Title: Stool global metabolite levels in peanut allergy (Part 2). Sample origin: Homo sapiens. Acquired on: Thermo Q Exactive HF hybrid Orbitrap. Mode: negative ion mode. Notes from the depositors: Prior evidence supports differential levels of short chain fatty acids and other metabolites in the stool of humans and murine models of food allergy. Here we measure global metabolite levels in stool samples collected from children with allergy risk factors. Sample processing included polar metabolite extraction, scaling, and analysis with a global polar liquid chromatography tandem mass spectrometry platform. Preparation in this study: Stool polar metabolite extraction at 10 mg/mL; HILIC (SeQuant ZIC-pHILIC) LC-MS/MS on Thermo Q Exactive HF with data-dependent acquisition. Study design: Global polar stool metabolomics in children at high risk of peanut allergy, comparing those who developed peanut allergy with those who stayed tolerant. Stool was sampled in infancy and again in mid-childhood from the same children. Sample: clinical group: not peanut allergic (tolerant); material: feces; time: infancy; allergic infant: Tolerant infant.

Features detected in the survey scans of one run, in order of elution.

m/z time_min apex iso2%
94.9630 14.28 4.1e4 -
122.9668 14.30 1.1e5 -
115.0756 14.33 1.6e5 6
91.0390 14.33 5.2e4 -
129.0550 14.33 4.4e4 -
307.1511 14.35 1.2e5 -
89.0387 14.35 4.9e4 -
166.0538 14.42 9.6e4 -
114.0552 14.44 3.8e4 -
154.0140 14.47 1.3e5 -
96.9764 14.47 4.4e4 -
187.0244 14.52 6.7e4 -
91.0389 14.52 5.5e4 -
92.0206 14.54 4.9e4 -
279.2334 14.54 4.4e4 -
222.9146 14.54 4.0e4 -
227.1286 14.54 3.9e4 -
228.9316 14.56 7.5e4 -
117.0185 14.56 5.4e4 -
146.9653 14.59 2.0e5 -
134.9605 14.59 5.6e4 -
118.9412 14.59 3.9e4 -
162.9596 14.61 8.3e4 -
219.0508 14.65 8.0e4 -
101.0234 14.65 6.6e4 -
98.0237 14.65 4.0e4 -
275.0886 14.67 5.1e4 -
89.0084 14.69 5.0e4 -
150.9618 14.71 8.0e4 -
89.0016 14.71 6.9e4 -
123.9012 14.71 6.3e4 -
203.0193 14.71 5.9e4 -
87.0078 14.71 5.7e4 -
235.9533 14.71 4.1e4 -
129.0549 14.71 4.0e4 -
93.0178 14.71 3.8e4 -
203.0558 14.73 1.1e5 -
118.9412 14.73 4.2e4 -
210.9720 14.75 1.7e5 -
216.9339 14.75 5.0e4 -
200.9648 14.77 1.0e5 -
288.9496 14.77 7.8e4 -
110.9690 14.77 7.4e4 -
134.9603 14.77 4.4e4 -
94.9632 14.77 3.9e4 -
88.9715 14.82 9.3e4 -
89.0078 14.82 4.1e4 -
90.9912 14.82 3.9e4 -
123.9013 14.84 4.8e4 -
129.0550 14.84 4.5e4 -
135.0445 14.84 4.4e4 -
233.0665 14.86 8.7e4 -
273.0728 14.86 7.8e4 -
96.9761 14.90 7.6e4 -
89.0082 14.90 5.1e4 -
96.9416 14.92 1.1e5 -
105.9351 14.92 4.2e4 -
205.0349 14.95 1.0e5 -
336.8588 14.95 5.0e4 -
98.9549 14.97 2.8e5 -
216.9091 14.97 2.7e5 -
221.0300 14.99 2.1e5 -
238.8912 14.99 5.9e4 -
232.0460 14.99 5.9e4 -
180.9419 14.99 5.6e4 -
96.9418 15.01 1.1e5 -
111.0191 15.01 4.1e4 -
174.9854 15.01 3.9e4 -
168.9630 15.03 2.6e5 -
143.1183 15.03 2.1e5 -
158.9340 15.03 1.2e5 -
224.9060 15.03 7.5e4 -
96.9767 15.03 7.0e4 -
89.0084 15.03 5.1e4 -
260.8733 15.05 4.5e4 -
123.9013 15.07 4.5e4 -
173.0085 15.07 4.1e4 -
122.9669 15.09 6.9e4 -
93.0003 15.09 5.1e4 -
89.0383 15.17 5.4e4 -
129.0550 15.17 4.8e4 -
93.0179 15.19 4.1e4 -
101.0234 15.21 6.7e4 -
91.0389 15.21 5.1e4 -
111.0192 15.21 4.8e4 -
115.0392 15.21 4.1e4 -
175.0663 15.23 1.3e5 -
89.0386 15.23 5.5e4 -
809.2570 15.26 4.5e4 -
351.0567 15.28 8.7e4 -
93.0003 15.28 4.5e4 -
123.9013 15.28 4.3e4 -
87.0077 15.30 8.3e4 -
171.1386 15.30 6.4e4 -
117.0185 15.30 4.9e4 -
135.0445 15.30 4.3e4 -
98.9658 15.30 3.9e4 -
205.0351 15.32 2.6e5 -
197.0063 15.32 1.2e5 -
235.1701 15.32 5.9e4 -
89.0080 15.32 5.7e4 -
131.0343 15.32 4.8e4 -
165.0552 15.32 4.8e4 -
94.9627 15.32 4.2e4 -
176.0711 15.32 3.8e4 -
134.9605 15.34 5.8e4 -
166.0538 15.36 9.1e4 -
76.9689 15.36 4.1e4 -
128.0346 15.36 3.9e4 -
218.9884 15.36 3.8e4 -
174.9832 15.39 1.2e5 -
129.0550 15.39 5.1e4 -
175.0668 15.41 9.6e4 -
80.0107 15.41 7.3e4 -
96.9764 15.41 4.4e4 -
115.0392 15.43 3.9e4 -
121.0287 15.45 1.5e5 -
122.9668 15.45 1.3e5 -
111.0191 15.52 4.0e4 -
122.9668 15.56 1.4e5 -
117.0185 15.56 4.4e4 -
156.9425 15.58 1.3e5 -
101.0235 15.58 5.5e4 -
89.0081 15.58 5.1e4 -
117.0185 15.65 4.3e4 -
111.0192 15.72 4.1e4 -
96.9764 15.80 4.1e4 -
105.9351 15.80 4.0e4 -
129.0550 15.82 5.6e4 -
121.0287 15.84 1.5e5 -
135.0445 15.84 3.9e4 -
134.9605 15.93 5.7e4 -
91.0388 15.95 5.9e4 -
89.0083 15.95 5.4e4 -
117.0185 15.95 5.0e4 -
76.9690 15.95 3.9e4 -
105.9350 15.99 4.3e4 -
111.0191 16.01 4.0e4 -
87.0078 16.07 4.9e4 -
89.0384 16.11 5.1e4 -
122.9668 16.18 2.1e5 -
89.0086 16.18 5.3e4 -
91.0388 16.20 4.4e4 -
105.9350 16.20 4.2e4 -
101.0234 16.24 6.7e4 -
164.0923 16.30 6.2e4 -
89.0382 16.30 5.2e4 -
121.0287 16.34 1.4e5 -
281.1079 16.34 1.3e5 -
161.0450 16.34 5.2e4 -
111.0192 16.36 4.1e4 -
115.0756 16.41 1.4e5 -
89.0081 16.41 5.3e4 -
76.9689 16.41 4.1e4 -
201.1353 16.43 7.1e4 -
89.0385 16.49 5.2e4 -
117.0185 16.49 4.2e4 -
93.0179 16.51 4.2e4 -
135.0445 16.58 4.3e4 -
89.0084 16.69 5.4e4 -
129.0551 16.69 4.8e4 -
96.9764 16.69 3.9e4 -
105.9351 16.71 4.2e4 -
89.0385 16.74 5.3e4 -
115.0756 16.76 1.4e5 -
117.0185 16.76 4.6e4 -
121.0287 16.84 1.3e5 -
89.0385 16.86 5.4e4 -
91.0389 16.95 5.4e4 -
96.9763 17.02 4.2e4 -
116.9278 17.02 3.9e4 -
171.1385 17.04 6.3e4 -
93.0003 17.04 5.4e4 -
272.9218 17.04 4.5e4 -
89.0086 17.06 4.9e4 -
136.0760 17.11 2.5e5 -
76.9689 17.13 4.1e4 -
111.0192 17.15 3.9e4 -
129.0549 17.17 5.2e4 -
105.9350 17.17 4.1e4 -
89.0081 17.21 5.5e4 -
89.0381 17.21 4.5e4 -
89.0387 17.32 5.7e4 -
101.0234 17.38 6.2e4 -
246.9412 17.40 8.2e4 -
96.9764 17.42 4.3e4 -
129.0550 17.49 5.2e4 13
121.0287 17.53 1.5e5 -
96.9764 17.53 4.3e4 -
183.1246 17.57 7.2e4 -
246.1205 17.59 7.2e4 -
355.2099 17.59 7.1e4 -
189.1239 17.61 4.1e4 -
116.9277 17.64 5.0e4 -
117.0185 17.66 4.3e4 -
76.9689 17.66 3.9e4 -
89.0384 17.70 5.7e4 -
91.0389 17.85 5.1e4 -
116.9277 17.89 6.1e4 -
76.9689 17.91 4.0e4 -
